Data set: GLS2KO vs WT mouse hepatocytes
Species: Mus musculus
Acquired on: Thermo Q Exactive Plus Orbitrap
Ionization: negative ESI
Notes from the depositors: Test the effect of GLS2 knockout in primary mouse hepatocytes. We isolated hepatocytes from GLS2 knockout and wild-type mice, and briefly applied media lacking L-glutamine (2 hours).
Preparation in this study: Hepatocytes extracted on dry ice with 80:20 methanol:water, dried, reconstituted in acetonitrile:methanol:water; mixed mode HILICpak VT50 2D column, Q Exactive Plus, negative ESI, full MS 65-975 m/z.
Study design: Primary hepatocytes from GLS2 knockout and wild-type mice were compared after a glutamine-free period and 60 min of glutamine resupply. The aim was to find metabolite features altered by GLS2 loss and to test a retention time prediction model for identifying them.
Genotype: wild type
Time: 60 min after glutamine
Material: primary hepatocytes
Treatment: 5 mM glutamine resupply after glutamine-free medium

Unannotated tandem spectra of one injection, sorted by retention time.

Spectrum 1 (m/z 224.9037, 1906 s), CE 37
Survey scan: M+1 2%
m_z <- c(126.9054, 224.9043)
intensity <- c(999, 30)

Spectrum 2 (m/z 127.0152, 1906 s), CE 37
m_z <- c(126.9054, 127.0488)
intensity <- c(999, 6)

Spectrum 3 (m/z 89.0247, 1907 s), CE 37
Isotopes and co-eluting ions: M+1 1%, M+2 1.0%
m_z <- c(53.2986, 64.3931, 71.6885, 71.6923, 71.7686, 75.1535, 89.0249)
intensity <- c(243, 260, 492, 512, 229, 237, 999)

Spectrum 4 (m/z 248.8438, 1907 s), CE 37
m_z <- c(98.9493, 112.9860, 126.9051, 248.8447)
intensity <- c(999, 906, 90, 84)

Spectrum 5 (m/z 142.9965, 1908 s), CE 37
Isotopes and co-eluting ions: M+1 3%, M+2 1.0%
m_z <- c(56.5382, 56.7655, 61.4703, 75.0089, 86.1362, 88.8704, 95.7733, 98.2631, 99.2099)
intensity <- c(58, 52, 52, 999, 58, 54, 49, 56, 65)

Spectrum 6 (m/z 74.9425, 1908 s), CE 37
m_z <- c(72.9933)
intensity <- c(999)

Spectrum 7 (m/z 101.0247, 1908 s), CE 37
m_z <- c(84.9515)
intensity <- c(999)

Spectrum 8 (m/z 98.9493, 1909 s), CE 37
m_z <- c(82.9544, 98.9492)
intensity <- c(35, 999)

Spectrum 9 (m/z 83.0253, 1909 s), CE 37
m_z <- c(83.0253)
intensity <- c(999)

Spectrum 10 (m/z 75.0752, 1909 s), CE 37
m_z <- c(72.9933)
intensity <- c(999)

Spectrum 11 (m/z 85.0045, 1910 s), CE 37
m_z <- c(63.1662, 68.9602, 72.8002, 79.9344, 85.0045)
intensity <- c(136, 118, 182, 140, 999)

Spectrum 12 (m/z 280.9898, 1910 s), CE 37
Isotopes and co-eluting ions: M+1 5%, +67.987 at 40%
m_z <- c(54.0253, 70.9148, 87.0089, 116.0822, 280.9899)
intensity <- c(195, 209, 999, 205, 290)

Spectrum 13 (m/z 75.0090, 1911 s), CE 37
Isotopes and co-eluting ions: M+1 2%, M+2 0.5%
m_z <- c(72.9933, 75.0089)
intensity <- c(79, 999)

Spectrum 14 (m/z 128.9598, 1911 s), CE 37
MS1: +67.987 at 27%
m_z <- c(51.7820, 68.4998, 71.1409, 71.2707, 79.6285, 95.0743, 99.0912)
intensity <- c(150, 135, 999, 145, 172, 157, 166)

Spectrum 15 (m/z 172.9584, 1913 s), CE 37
m_z <- c(56.9639, 75.0089, 154.9476, 165.8769, 172.9582)
intensity <- c(26, 999, 417, 28, 30)

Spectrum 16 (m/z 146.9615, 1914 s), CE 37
m_z <- c(56.1989, 56.3822, 57.5722, 60.4079, 70.9983, 73.0272, 95.8070, 97.3890, 113.2820, 118.9666)
intensity <- c(135, 144, 138, 151, 999, 148, 157, 255, 151, 209)

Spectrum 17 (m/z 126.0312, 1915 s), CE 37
m_z <- c(59.5637, 60.7083, 63.5207, 81.3009, 107.3341, 108.3415)
intensity <- c(888, 872, 846, 863, 999, 931)

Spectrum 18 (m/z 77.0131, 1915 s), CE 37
m_z <- c(77.0132)
intensity <- c(999)

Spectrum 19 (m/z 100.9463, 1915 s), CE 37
m_z <- c(70.9883, 84.9513, 100.9463)
intensity <- c(58, 44, 999)

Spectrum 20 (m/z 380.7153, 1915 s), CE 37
m_z <- c(72.1625, 126.9053, 380.7158)
intensity <- c(26, 999, 134)

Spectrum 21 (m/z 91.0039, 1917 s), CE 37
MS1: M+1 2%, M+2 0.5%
m_z <- c(56.7906, 75.6184, 88.6968)
intensity <- c(953, 999, 982)

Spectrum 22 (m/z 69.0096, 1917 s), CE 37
m_z <- c(56.4246, 64.8446, 69.0098)
intensity <- c(416, 416, 999)

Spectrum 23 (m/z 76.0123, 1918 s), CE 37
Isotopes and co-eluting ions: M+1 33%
m_z <- c(71.2051, 76.0123)
intensity <- c(712, 999)

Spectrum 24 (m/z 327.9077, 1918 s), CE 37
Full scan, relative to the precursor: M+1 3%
m_z <- c(50.8143, 89.1346, 126.9053, 137.2227, 151.2982, 214.5275, 302.5817)
intensity <- c(52, 61, 999, 57, 58, 52, 74)

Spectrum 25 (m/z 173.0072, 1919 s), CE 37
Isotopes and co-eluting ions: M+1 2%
m_z <- c(75.0089, 106.0313, 154.9479)
intensity <- c(999, 26, 502)

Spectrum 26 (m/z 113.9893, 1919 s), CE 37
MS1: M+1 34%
m_z <- c(50.0389, 51.8971, 52.0799, 54.0080, 58.0567, 59.0570, 64.0458, 75.9783, 85.1183, 88.9876, 89.0526, 101.9793, 104.8732, 108.0699, 110.8445, 112.1031)
intensity <- c(779, 872, 906, 907, 857, 911, 785, 754, 856, 869, 953, 803, 899, 999, 828, 962)

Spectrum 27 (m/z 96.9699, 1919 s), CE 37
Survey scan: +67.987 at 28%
m_z <- c(62.6819, 73.3274, 78.1738, 78.9592, 92.0292)
intensity <- c(54, 56, 55, 999, 64)

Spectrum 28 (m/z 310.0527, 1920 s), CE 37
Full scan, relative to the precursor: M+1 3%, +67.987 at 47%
m_z <- c(102.0563, 126.9054, 126.9740, 170.0445, 174.0785, 200.1961, 202.1057)
intensity <- c(999, 651, 149, 410, 236, 150, 169)

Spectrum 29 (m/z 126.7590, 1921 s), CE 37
m_z <- c(126.9052, 127.0496)
intensity <- c(999, 7)

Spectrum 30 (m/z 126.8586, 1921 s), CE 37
m_z <- c(126.9053, 127.0484)
intensity <- c(999, 8)

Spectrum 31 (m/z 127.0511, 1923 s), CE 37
m_z <- c(126.9054)
intensity <- c(999)

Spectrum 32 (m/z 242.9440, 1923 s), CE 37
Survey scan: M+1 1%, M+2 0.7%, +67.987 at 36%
m_z <- c(50.9405, 118.9666, 146.9616, 174.9565)
intensity <- c(44, 243, 598, 999)

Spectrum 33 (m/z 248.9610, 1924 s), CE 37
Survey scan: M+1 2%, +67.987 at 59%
m_z <- c(61.3348, 76.1837, 81.8791, 98.9497, 112.9859, 113.2595, 149.5056, 222.4438)
intensity <- c(91, 84, 83, 999, 812, 85, 93, 89)

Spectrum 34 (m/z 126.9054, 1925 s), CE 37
m_z <- c(126.9054)
intensity <- c(999)

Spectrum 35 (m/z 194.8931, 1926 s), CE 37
m_z <- c(103.5856, 104.9646, 126.9054, 189.4705)
intensity <- c(31, 31, 999, 37)

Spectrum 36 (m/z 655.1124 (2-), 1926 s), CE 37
m_z <- c(70.7182, 100.3830, 110.7563, 118.3924, 128.0356, 143.0466, 167.0450, 254.0787, 272.0899, 306.0787, 312.6371, 326.0440, 328.0594, 410.2034, 458.0703, 655.1123, 738.5125)
intensity <- c(88, 103, 108, 119, 220, 129, 118, 129, 406, 999, 96, 220, 508, 102, 119, 495, 99)

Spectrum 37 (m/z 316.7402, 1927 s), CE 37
m_z <- c(112.9857, 126.9054, 212.1897, 316.7403)
intensity <- c(67, 302, 15, 999)

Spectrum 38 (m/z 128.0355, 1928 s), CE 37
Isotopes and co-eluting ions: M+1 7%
m_z <- c(127.6355, 128.0356)
intensity <- c(95, 999)

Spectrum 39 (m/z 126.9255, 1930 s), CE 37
m_z <- c(126.9054)
intensity <- c(999)

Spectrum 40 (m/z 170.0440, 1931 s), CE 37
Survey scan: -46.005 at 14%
m_z <- c(57.0669, 75.0321, 102.0563, 117.9834)
intensity <- c(48, 57, 999, 52)
